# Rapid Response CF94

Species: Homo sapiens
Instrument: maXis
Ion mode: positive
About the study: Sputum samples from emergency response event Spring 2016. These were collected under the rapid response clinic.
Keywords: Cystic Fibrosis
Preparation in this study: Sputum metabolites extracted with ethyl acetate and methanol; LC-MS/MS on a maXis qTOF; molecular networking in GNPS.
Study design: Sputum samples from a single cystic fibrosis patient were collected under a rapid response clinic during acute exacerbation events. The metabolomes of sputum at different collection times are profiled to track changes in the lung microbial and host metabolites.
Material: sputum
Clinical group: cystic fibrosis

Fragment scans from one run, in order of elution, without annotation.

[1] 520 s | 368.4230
107.086	7
110.108	10
119.087	7
121.098	10
124.998	10
141.069	8
184.076	32
185.064	11
208.091	10
241.130	10
243.937	7
245.181	13
264.264	7
265.055	8
265.270	9
268.265	9
285.297	8
294.315	7
302.297	5
324.327	8
352.393	6
366.251	4
366.320	7
366.354	11
368.422	100

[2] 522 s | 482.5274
143.123	14
157.133	12
163.147	12
167.993	11
172.167	13
177.110	16
178.061	14
179.102	13
184.072	12
209.119	15
228.241	13
230.247	12
254.284	13
256.262	13
258.293	13
260.169	13
282.315	14
284.264	15
286.305	13
293.160	13
305.159	13
324.262	12
371.160	13
420.218	11
479.526	20
480.245	14
480.513	100
482.526	66

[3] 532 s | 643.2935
117.092	7
121.107	8
133.083	6
137.012	6
138.026	7
170.118	11
185.070	9
199.126	8
223.093	7
242.109	7
251.086	8
253.100	7
280.149	13
298.162	6
299.171	9
311.290	8
317.189	7
336.176	6
364.322	6
375.165	11
393.289	7
417.923	6
477.333	13
477.370	8
586.410	9
623.314	7
625.317	6
643.291	100

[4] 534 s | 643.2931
128.147	12
133.097	10
146.084	13
153.162	10
201.126	12
223.086	11
234.151	10
238.182	9
255.125	11
262.136	9
264.121	10
274.135	10
280.152	15
298.158	27
301.151	10
307.225	9
323.162	9
335.260	10
374.961	10
377.293	10
391.311	15
392.315	10
413.250	10
479.339	12
511.271	10
603.329	10
640.559	12
643.289	100

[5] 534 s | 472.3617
56.012	5
107.049	7
113.111	6
125.061	23
126.058	5
126.950	5
130.067	8
135.043	32
136.951	6
140.110	5
153.054	100
154.056	9
154.970	5
155.070	9
163.144	7
170.063	5
171.064	33
171.922	6
172.068	9
205.191	5
214.095	6
229.143	6
245.001	5
315.283	6
324.126	6
325.315	5
362.230	6
444.669	7

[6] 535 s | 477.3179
97.068	14
107.049	14
108.047	14
125.058	10
133.087	12
135.044	22
141.137	20
153.053	100
154.062	13
155.062	15
166.126	12
171.065	91
173.087	13
184.082	18
187.145	13
193.064	14
247.086	11
256.266	10
257.269	13
305.168	29
365.190	55
366.192	13
371.329	15
417.294	13
419.224	11
431.316	14
451.203	13
477.318	66

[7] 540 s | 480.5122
96.084	13
107.086	10
112.113	8
131.123	8
135.113	6
195.133	8
198.051	8
215.103	6
222.121	7
222.128	10
241.127	8
254.284	10
256.259	10
256.281	8
258.277	8
263.246	11
281.063	8
284.291	15
305.242	8
314.197	6
322.089	8
325.358	6
329.234	6
339.282	15
340.356	7
464.519	10
465.529	8
480.513	100

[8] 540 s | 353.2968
97.104	5
101.042	5
109.105	5
121.102	6
124.998	11
125.018	5
125.056	5
130.900	5
149.131	5
151.149	6
163.121	7
165.941	5
167.065	4
177.161	4
181.154	8
184.072	100
185.079	6
186.077	7
201.075	5
208.203	4
249.134	5
253.144	5
256.116	4
256.258	6
264.182	7
264.266	46
265.273	11
351.137	6

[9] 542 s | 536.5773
95.087	14
97.043	14
138.054	10
139.055	10
145.099	12
164.105	11
168.074	10
170.063	9
178.983	9
184.076	11
201.972	13
204.080	12
245.175	10
249.222	9
252.266	10
254.284	10
259.112	10
264.264	37
265.276	11
283.277	10
285.284	11
303.193	12
325.236	12
407.312	9
504.506	10
533.274	10
534.381	11
536.575	100

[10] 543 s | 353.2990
74.978	3
104.112	3
109.091	4
113.054	3
125.000	8
126.005	5
132.021	4
133.090	3
159.853	4
184.072	100
185.074	13
185.194	4
186.076	7
222.898	3
256.262	13
264.266	50
264.315	3
265.270	17
267.274	3

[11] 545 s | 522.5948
115.077	3
133.094	6
138.058	6
163.144	4
184.068	11
185.081	5
185.138	5
227.144	8
236.162	4
254.167	5
254.284	4
270.313	6
337.272	3
340.301	5
343.226	6
348.375	4
353.290	5
367.310	5
371.758	6
454.218	6
459.495	5
464.515	5
480.512	7
481.252	4
489.471	5
500.211	5
519.298	4
522.596	100

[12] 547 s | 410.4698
102.090	10
105.072	8
107.084	7
122.102	9
123.077	7
136.080	7
138.063	9
147.127	9
158.196	9
161.097	8
163.148	10
175.019	8
183.058	10
184.073	19
184.101	10
186.220	9
207.178	7
242.283	8
247.240	7
251.159	7
265.275	10
271.236	7
295.192	7
308.072	7
314.215	7
349.196	8
365.377	6
410.469	100
